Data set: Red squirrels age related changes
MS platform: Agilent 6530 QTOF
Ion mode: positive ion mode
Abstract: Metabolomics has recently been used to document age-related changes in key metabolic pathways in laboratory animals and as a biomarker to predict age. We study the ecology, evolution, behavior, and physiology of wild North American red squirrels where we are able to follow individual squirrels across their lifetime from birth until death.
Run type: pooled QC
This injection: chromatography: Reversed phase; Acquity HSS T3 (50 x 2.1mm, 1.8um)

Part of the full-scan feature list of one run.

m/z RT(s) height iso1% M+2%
608.997 1386 3.4e3 - -
323.256 1386 3.2e3 - -
837.583 1386 2.8e3 - -
449.827 1386 2.7e3 - -
749.539 1387 3.0e3 52 -
439.317 1387 3.0e3 - -
793.563 1387 2.7e3 - -
413.751 1387 2.5e3 - -
705.512 1387 3.2e3 - -
816.572 1387 2.3e3 - -
362.236 1388 6.7e3 59 -
311.237 1388 6.5e3 - -
381.225 1388 5.0e3 - -
617.464 1388 4.4e3 43 -
661.488 1388 3.8e3 39 -
803.544 1388 9.1e3 51 18
436.342 1388 8.1e3 - -
74.097 1388 5.1e3 - -
425.268 1388 4.9e3 - -
573.434 1388 4.5e3 - -
588.400 1388 4.1e3 - -
149.023 1388 3.5e3 - -
566.418 1389 1.1e4 - -
529.405 1389 3.4e3 - -
475.234 1389 2.9e3 - -
464.368 1389 2.6e3 - -
501.362 1389 2.3e3 - -
416.373 1389 1.3e4 - -
441.353 1389 3.7e3 - -
57.071 1389 3.4e3 - -
225.648 1389 3.0e3 - -
397.320 1389 2.9e3 - -
350.739 1389 2.8e3 - -
259.191 1390 9.9e3 - -
339.235 1390 6.7e3 - -
814.559 1390 5.9e3 - -
402.357 1390 5.6e3 - -
71.086 1390 4.9e3 - -
377.321 1390 4.7e3 - -
129.054 1390 4.3e3 - -
498.265 1390 3.8e3 - -
147.067 1390 3.5e3 - -
241.181 1390 2.9e3 - -
356.138 1390 2.4e3 - -
364.263 1390 1.3e4 - -
497.361 1390 8.0e3 34 -
567.380 1390 7.8e3 42 -
269.227 1390 7.8e3 - -
235.169 1390 7.0e3 - -
181.120 1390 5.5e3 - -
249.184 1390 5.1e3 - -
137.132 1390 3.4e3 - -
388.342 1390 3.2e3 - -
403.219 1390 2.7e3 - -
289.245 1390 2.6e3 - -
513.329 1391 4.1e3 41 -
221.153 1391 2.5e3 - -
401.340 1392 1.1e4 - -
440.372 1392 9.1e3 - -
538.417 1392 7.3e3 40 -
485.362 1392 4.4e3 40 -
592.436 1392 2.3e3 - -
461.868 1392 4.1e3 - -
671.507 1392 3.9e3 - -
293.243 1392 2.4e3 - -
245.226 1393 1.0e4 21 -
385.345 1393 4.2e3 - -
199.169 1393 3.6e3 - -
185.151 1393 3.6e3 - -
171.136 1393 3.2e3 - -
368.338 1393 3.0e3 - -
225.183 1393 2.7e3 - -
579.295 1393 2.6e3 - -
197.152 1393 2.5e3 - -
603.296 1393 2.4e3 46 -
211.168 1393 2.4e3 - -
369.350 1393 2.3e3 - -
397.272 1393 1.3e4 - -
456.371 1393 3.3e3 - -
483.355 1393 2.4e3 - -
523.378 1393 2.4e3 - -
309.244 1394 1.2e4 42 -
501.360 1394 5.1e3 37 -
334.306 1394 3.1e3 - -
513.355 1394 3.0e3 - -
680.547 1394 2.7e3 - -
619.290 1394 2.6e3 - -
863.558 1394 2.5e3 - -
874.594 1394 2.4e3 - -
840.573 1394 1.3e4 49 32
467.206 1394 1.1e4 26 -
613.442 1394 9.9e3 45 -
546.357 1394 9.7e3 - -
380.229 1394 8.6e3 - -
421.256 1394 8.4e3 31 -
856.568 1394 7.5e3 61 39
617.476 1394 7.0e3 46 36
790.561 1394 6.1e3 52 -
439.280 1394 5.5e3 - -
411.246 1394 5.5e3 - -
838.556 1394 4.8e3 - -
862.561 1394 4.6e3 58 76
615.457 1394 4.4e3 - -
602.420 1394 4.3e3 47 -
896.579 1394 4.2e3 55 -
884.775 1394 3.5e3 - -
629.470 1394 3.4e3 - -
597.435 1394 3.3e3 - -
448.276 1394 3.1e3 - -
878.557 1394 2.9e3 62 -
691.487 1394 2.9e3 - -
880.567 1394 2.8e3 57 -
773.654 1394 2.5e3 - -
412.243 1394 2.4e3 - -
585.384 1395 1.4e4 36 -
836.545 1395 9.6e3 50 -
182.630 1395 7.8e3 39 -
369.233 1395 6.7e3 38 -
427.256 1395 6.3e3 - -
444.256 1395 6.1e3 - -
822.561 1395 6.0e3 53 56
329.243 1395 5.8e3 - -
366.231 1395 5.5e3 - -
434.213 1395 5.5e3 - -
682.521 1395 4.1e3 53 -
672.483 1395 3.9e3 59 -
518.324 1395 3.9e3 - -
808.578 1395 3.1e3 - -
810.554 1395 3.1e3 - -
631.415 1395 3.0e3 40 -
597.443 1395 3.0e3 - -
435.219 1395 2.9e3 - -
686.458 1395 2.7e3 - -
391.214 1395 2.7e3 - -
780.559 1395 2.5e3 - -
390.333 1395 2.5e3 - -
846.565 1395 2.4e3 - -
774.572 1396 6.4e3 54 21
583.370 1396 5.4e3 - -
495.307 1396 4.9e3 - -
619.300 1396 2.3e3 - -
569.386 1396 7.0e3 42 -
182.967 1397 6.6e3 - -
457.327 1397 2.6e3 - -
678.528 1398 3.3e3 - -
133.929 1398 3.3e3 - -
209.162 1398 2.3e3 - -
675.676 1398 1.2e4 49 -
433.267 1398 8.1e3 - -
538.387 1398 7.9e3 37 -
383.399 1398 6.2e3 24 -
188.647 1398 6.1e3 23 -
422.297 1398 4.1e3 - -
395.262 1398 3.1e3 - -
408.243 1399 1.4e4 28 45
349.242 1399 1.1e4 - -
309.694 1399 1.0e4 43 -
687.554 1399 6.9e3 - -
409.325 1399 4.1e3 - -
611.428 1399 4.0e3 44 -
339.193 1399 2.9e3 - -
560.372 1399 2.9e3 - -
318.680 1399 2.8e3 - -
614.378 1399 5.7e3 - -
673.503 1399 4.0e3 61 31
451.342 1399 2.9e3 - -
464.839 1399 2.9e3 - -
406.237 1399 2.4e3 - -
401.340 1400 8.3e3 29 -
630.367 1400 6.4e3 - -
883.772 1400 5.1e3 - -
553.409 1400 4.8e3 35 -
794.532 1400 2.8e3 - -
631.380 1400 2.6e3 - -
167.009 1400 5.0e3 - -
818.585 1400 4.7e3 54 -
688.556 1400 3.3e3 46 -
126.985 1401 4.0e3 - -
527.343 1401 3.4e3 - -
135.926 1401 2.6e3 - -
139.984 1401 2.6e3 - -
192.116 1401 1.0e4 26 -
708.469 1401 2.5e3 91 -
606.452 1402 1.1e4 39 -
628.432 1402 4.4e3 50 -
185.107 1402 3.0e3 - -
606.448 1402 1.1e4 37 -
340.253 1402 4.2e3 - -
686.449 1402 4.0e3 75 -
647.508 1402 3.3e3 - -
427.763 1402 3.2e3 - -
322.700 1402 2.4e3 - -
315.243 1403 6.8e3 43 -
664.435 1403 6.4e3 62 -
289.253 1403 4.9e3 - -
639.946 1403 3.0e3 99 -
437.270 1403 2.8e3 - -
594.446 1403 2.3e3 - -
661.959 1403 2.3e3 86 -
620.411 1403 8.8e3 71 -
642.423 1403 8.5e3 65 -
548.820 1403 2.9e3 74 -
525.376 1403 2.7e3 - -
522.355 1403 2.3e3 - -
271.262 1404 1.4e4 20 -
816.575 1404 1.2e4 52 -
598.399 1404 9.2e3 66 -
310.750 1404 7.5e3 38 -
293.244 1404 5.5e3 - -
798.563 1404 4.9e3 51 -
680.521 1404 4.2e3 - -
595.918 1404 4.0e3 84 -
425.363 1404 3.8e3 53 -
420.776 1404 3.5e3 - -
617.930 1404 3.4e3 75 -
789.611 1404 3.2e3 - -
802.592 1404 1.3e4 58 25
576.386 1404 9.8e3 61 -
196.135 1404 8.7e3 32 -
772.549 1404 6.1e3 - -
673.527 1404 5.9e3 40 -
573.905 1404 3.4e3 - -
496.347 1404 2.5e3 - -
812.558 1404 2.4e3 - -
369.348 1405 3.5e3 - -
551.893 1405 2.7e3 88 -
554.373 1405 6.9e3 65 -
719.565 1405 3.3e3 44 -
532.360 1406 6.9e3 57 -
585.377 1406 4.2e3 44 -
734.895 1406 3.3e3 79 -
552.392 1406 2.8e3 - -
726.910 1406 2.6e3 82 -
997.696 1406 2.4e3 - -
510.346 1406 9.0e3 55 -
379.311 1406 3.2e3 - -
507.865 1406 3.2e3 - -
488.334 1407 7.4e3 64 -
842.589 1407 3.8e3 59 42
864.573 1407 3.6e3 - -
485.855 1407 3.2e3 65 -
447.348 1407 3.1e3 - -
820.557 1407 3.0e3 - -
909.657 1407 2.4e3 - -
466.322 1407 5.8e3 51 -
144.065 1407 2.6e3 - -
899.703 1407 2.3e3 66 -
419.316 1408 5.9e3 40 -
883.770 1408 5.1e3 67 -
444.306 1408 4.5e3 45 -
773.656 1408 3.7e3 - -
464.368 1408 3.5e3 48 -
866.608 1408 2.6e3 - -
182.969 1408 6.6e3 - -
571.398 1408 5.3e3 - -
821.589 1408 3.7e3 - -
572.409 1408 2.3e3 - -
540.820 1409 3.2e3 - -
661.528 1409 5.6e3 48 -
691.534 1409 4.9e3 37 -
393.302 1409 3.3e3 - -
733.544 1410 3.9e3 64 -
817.586 1410 2.9e3 - -
319.260 1410 6.7e3 - -
718.501 1410 6.3e3 - -
464.885 1410 3.3e3 - -
719.516 1410 3.0e3 - -
265.254 1410 2.5e3 - -
519.371 1411 2.3e3 - -
800.578 1411 4.8e3 50 -
645.491 1411 4.1e3 37 -
616.432 1411 3.7e3 45 -
741.552 1412 9.0e3 51 -
369.276 1412 7.6e3 29 -
347.294 1412 5.0e3 - -
601.464 1412 3.7e3 37 -
97.968 1412 2.6e3 - -
503.377 1412 2.5e3 - -
763.539 1412 4.2e3 59 -
390.256 1412 4.2e3 40 -
557.442 1412 4.0e3 - -
513.410 1412 2.7e3 - -
364.321 1412 2.4e3 - -
167.010 1413 5.3e3 - -
615.429 1413 4.4e3 - -
818.589 1413 4.3e3 53 -
425.353 1414 3.1e3 - -
675.520 1414 2.8e3 46 -
585.381 1414 6.4e3 33 -
608.465 1414 5.6e3 43 16
469.383 1414 3.8e3 29 -
599.460 1414 3.2e3 48 -
630.447 1414 3.2e3 50 -
883.771 1415 6.1e3 - -
113.975 1415 3.7e3 - -
773.659 1415 3.2e3 - -
899.716 1415 2.7e3 52 -
455.316 1415 8.2e3 29 13
174.958 1415 7.1e3 - -
579.438 1415 4.9e3 - -
176.953 1415 4.3e3 - -
824.579 1416 6.7e3 - -
802.600 1416 6.7e3 52 41
849.692 1416 5.6e3 68 27
717.555 1416 3.5e3 71 38
479.377 1416 3.4e3 - -
433.333 1416 2.3e3 - -
141.960 1416 1.4e4 - -
142.990 1416 8.1e3 - -
182.968 1416 7.4e3 - -
884.776 1416 3.9e3 39 -
912.605 1416 3.6e3 58 -
155.003 1416 3.1e3 - -
947.730 1417 8.6e3 64 -
756.559 1417 5.5e3 45 -
707.568 1417 4.7e3 44 -
723.503 1417 3.3e3 - -
271.680 1417 2.9e3 - -
420.773 1417 2.5e3 - -
146.958 1417 2.4e3 - -
756.564 1417 5.0e3 50 -
826.595 1417 3.6e3 - -
129.978 1417 2.6e3 - -
826.683 1417 2.3e3 - -
579.441 1418 5.3e3 47 25
595.421 1418 3.6e3 31 -
655.490 1418 3.6e3 54 -
425.341 1418 5.3e3 40 -
214.987 1418 3.7e3 - -
110.009 1418 3.3e3 - -
385.346 1418 3.1e3 - -
567.372 1419 9.3e3 36 -
181.124 1419 5.9e3 33 -
323.293 1419 5.5e3 - -
182.630 1419 4.4e3 - -
98.962 1419 3.7e3 - -
773.642 1419 2.9e3 - -
340.356 1419 4.0e3 - -
362.339 1419 3.4e3 - -
357.250 1420 1.5e4 49 -
705.554 1420 1.1e4 43 -
551.375 1420 4.1e3 - -
772.551 1420 4.1e3 - -
386.750 1420 3.6e3 59 -
366.238 1420 3.1e3 - -
372.254 1420 2.9e3 51 -
451.285 1420 1.1e4 - -
727.539 1420 6.7e3 49 -
351.258 1420 5.8e3 - -
794.534 1420 4.2e3 70 -
748.549 1420 3.9e3 - -
864.572 1420 3.7e3 - -
392.283 1420 3.4e3 - -
196.645 1420 2.7e3 - -
755.490 1420 2.4e3 - -
143.030 1421 4.1e3 - -
770.517 1421 3.3e3 63 -
749.536 1421 3.1e3 - -
747.543 1421 2.6e3 - -
126.985 1421 4.4e3 - -
133.930 1421 3.6e3 - -
101.965 1422 8.0e3 - -
159.982 1422 5.7e3 21 -
849.686 1422 5.6e3 - -
566.419 1422 4.0e3 - -
147.953 1422 3.8e3 - -
578.443 1422 2.8e3 - -
323.711 1423 1.4e4 9 -
388.355 1423 2.8e3 - -
550.417 1423 2.6e3 - -
332.696 1423 2.6e3 - -
703.388 1423 2.5e3 53 -
92.967 1423 2.3e3 - -
517.390 1423 3.9e3 - -
144.968 1423 2.8e3 - -
173.961 1424 9.4e3 - -
127.957 1424 1.1e4 - -
740.561 1424 6.9e3 54 -
437.358 1424 4.0e3 - -
205.987 1424 3.7e3 - -
608.997 1424 3.4e3 - -
158.999 1424 2.9e3 - -
581.453 1425 6.2e3 42 -
139.983 1425 3.3e3 - -
739.539 1425 2.4e3 - -
169.984 1425 6.7e3 - -
820.547 1425 4.8e3 64 -
862.558 1425 2.7e3 - -
379.244 1426 1.1e4 - -
750.529 1426 9.6e3 51 20
728.523 1426 8.5e3 64 -
781.513 1426 5.2e3 - -
720.529 1426 5.2e3 50 -
846.561 1426 5.1e3 51 -
791.527 1426 3.7e3 65 -
375.742 1426 3.4e3 - -
782.533 1426 3.0e3 - -
726.544 1426 2.5e3 - -
704.556 1426 2.4e3 - -
840.572 1426 2.3e3 57 -
